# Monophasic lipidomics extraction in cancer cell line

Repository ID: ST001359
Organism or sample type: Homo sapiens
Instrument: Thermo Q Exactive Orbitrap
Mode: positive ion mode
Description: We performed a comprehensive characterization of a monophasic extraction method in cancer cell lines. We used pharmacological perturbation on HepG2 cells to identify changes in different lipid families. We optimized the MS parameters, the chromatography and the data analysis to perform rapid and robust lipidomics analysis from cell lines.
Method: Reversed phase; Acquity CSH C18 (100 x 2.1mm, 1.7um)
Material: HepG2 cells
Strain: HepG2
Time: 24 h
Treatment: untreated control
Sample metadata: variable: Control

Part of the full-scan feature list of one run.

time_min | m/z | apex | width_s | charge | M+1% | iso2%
0.71 | 622.7617 | 9.7e5 | 3 | - | - | -
0.71 | 447.9710 | 9.6e5 | 5 | - | - | -
0.71 | 620.7648 | 9.2e5 | 3 | - | - | -
0.71 | 616.8171 | 8.8e5 | 3 | - | - | -
0.71 | 682.8055 | 8.6e5 | 4 | - | - | -
0.71 | 541.2638 | 8.4e5 | 4 | - | - | -
0.71 | 286.9078 | 8.3e5 | 4 | - | - | -
0.71 | 289.9368 | 6.8e5 | 5 | - | - | -
0.71 | 674.7750 | 6.4e5 | 3 | - | - | -
0.71 | 585.2904 | 6.3e5 | 4 | - | - | -
0.71 | 629.3163 | 6.2e5 | 4 | - | - | -
0.71 | 505.9296 | 4.9e5 | 4 | - | - | -
0.71 | 742.7614 | 4.7e5 | 3 | - | - | -
0.71 | 740.7619 | 4.5e5 | 4 | - | - | -
0.71 | 316.9871 | 4.3e5 | 4 | - | - | -
0.71 | 388.2552 | 2.9e5 | 5 | - | - | -
0.72 | 362.9273 | 3.8e6 | 4 | - | - | -
0.72 | 390.0119 | 3.2e6 | 5 | - | - | -
0.72 | 442.0257 | 3.2e6 | 4 | - | - | -
0.72 | 436.8602 | 3.1e6 | 4 | - | - | -
0.72 | 378.9013 | 3.1e6 | 5 | - | - | -
0.72 | 310.9137 | 3.0e6 | 5 | - | - | -
0.72 | 294.9397 | 3.0e6 | 5 | - | - | -
0.72 | 430.9150 | 3.0e6 | 4 | - | - | -
0.72 | 446.8891 | 2.9e6 | 5 | - | - | -
0.72 | 368.8724 | 2.8e6 | 4 | - | - | -
0.72 | 504.8480 | 2.4e6 | 4 | - | - | -
0.72 | 270.9784 | 2.1e6 | 4 | - | - | -
0.72 | 264.0825 | 2.0e6 | 5 | - | - | -
0.72 | 281.9943 | 2.0e6 | 4 | - | - | -
0.72 | 498.9027 | 2.0e6 | 4 | - | - | -
0.72 | 572.8358 | 1.8e6 | 4 | - | - | -
0.72 | 514.8769 | 1.8e6 | 4 | - | - | -
0.72 | 300.8848 | 1.5e6 | 4 | - | - | -
0.72 | 452.8342 | 1.5e6 | 3 | - | - | -
0.72 | 365.1582 | 1.4e6 | 5 | - | - | -
0.72 | 510.0134 | 1.4e6 | 3 | - | - | -
0.72 | 248.8712 | 1.4e6 | 5 | - | - | -
0.72 | 276.0017 | 1.2e6 | 5 | - | - | -
0.72 | 520.8222 | 1.2e6 | 4 | - | - | -
0.72 | 384.8466 | 1.1e6 | 4 | - | - | -
0.72 | 582.8643 | 1.1e6 | 3 | - | - | -
0.72 | 370.8694 | 1.1e6 | 4 | - | - | -
0.72 | 321.1319 | 1.0e6 | 6 | - | - | -
0.72 | 564.8039 | 9.6e5 | 4 | - | - | -
0.72 | 588.8101 | 9.2e5 | 3 | - | - | -
0.72 | 499.9857 | 8.5e5 | 4 | - | - | -
0.72 | 578.7803 | 8.1e5 | 3 | - | - | -
0.72 | 510.7930 | 7.8e5 | 3 | - | - | -
0.72 | 396.0027 | 7.7e5 | 3 | - | - | -
0.72 | 250.8685 | 6.7e5 | 4 | - | - | -
0.72 | 656.7965 | 6.6e5 | 3 | - | - | -
0.72 | 328.0152 | 6.6e5 | 4 | - | - | -
0.72 | 646.7680 | 5.7e5 | 3 | - | - | -
0.72 | 386.8437 | 5.6e5 | 3 | - | - | -
0.72 | 311.9842 | 5.5e5 | 4 | - | - | -
0.72 | 454.8314 | 5.4e5 | 3 | - | - | -
0.72 | 333.9666 | 5.3e5 | 4 | - | - | -
0.72 | 249.0617 | 4.4e5 | 4 | - | - | -
0.72 | 285.9685 | 4.1e5 | 4 | - | - | -
0.72 | 515.9592 | 4.0e5 | 3 | - | - | -
0.72 | 392.0086 | 3.1e5 | 4 | - | - | -
0.74 | 258.9002 | 3.4e6 | 5 | - | - | -
0.74 | 368.0301 | 2.3e6 | 6 | 1 | 11 | -
0.74 | 462.8632 | 1.9e6 | 4 | - | - | -
0.74 | 394.8754 | 1.8e6 | 4 | - | - | -
0.74 | 326.8878 | 1.6e6 | 5 | - | - | -
0.74 | 530.8510 | 1.2e6 | 4 | - | - | -
0.74 | 297.9684 | 1.2e6 | 4 | - | - | -
0.74 | 457.9999 | 9.9e5 | 4 | - | - | -
0.74 | 286.9524 | 9.9e5 | 4 | - | - | -
0.74 | 316.8797 | 8.4e5 | 4 | - | - | -
0.74 | 248.8921 | 7.6e5 | 4 | - | - | -
0.74 | 274.0436 | 7.3e5 | 4 | - | - | -
0.74 | 280.0570 | 6.2e5 | 4 | - | - | -
0.74 | 244.9243 | 6.1e5 | 4 | - | - | -
0.74 | 260.8983 | 5.3e5 | 4 | - | - | -
0.74 | 258.0747 | 5.1e5 | 6 | - | - | -
0.74 | 384.8668 | 4.5e5 | 3 | - | - | -
0.74 | 264.8453 | 4.5e5 | 4 | - | - | -
0.74 | 338.8617 | 4.3e5 | 3 | - | - | -
0.74 | 686.1007 | 4.2e5 | 8 | - | - | -
0.74 | 452.8548 | 4.1e5 | 3 | - | - | -
0.74 | 349.9404 | 4.1e5 | 4 | - | - | -
0.74 | 313.9428 | 4.0e5 | 4 | - | - | -
0.74 | 245.9549 | 3.7e5 | 4 | - | - | -
0.74 | 348.0449 | 3.5e5 | 4 | - | - | -
0.74 | 270.8742 | 2.8e5 | 4 | - | - | -
0.74 | 291.9758 | 2.3e5 | 4 | - | - | -
0.76 | 346.0482 | 1.9e6 | 7 | - | - | -
0.76 | 274.8743 | 9.6e5 | 5 | - | - | -
0.76 | 277.1057 | 9.0e5 | 7 | - | - | -
0.76 | 410.8493 | 5.8e5 | 3 | - | - | -
0.76 | 405.9862 | 5.6e5 | 4 | - | - | -
0.76 | 244.0120 | 5.3e5 | 5 | - | - | -
0.76 | 342.8618 | 4.9e5 | 3 | - | - | -
0.76 | 332.8537 | 4.9e5 | 4 | - | - | -
0.76 | 264.8662 | 3.9e5 | 4 | - | - | -
0.76 | 311.9993 | 3.5e5 | 3 | - | - | -
0.76 | 276.8725 | 2.2e5 | 4 | - | - | -
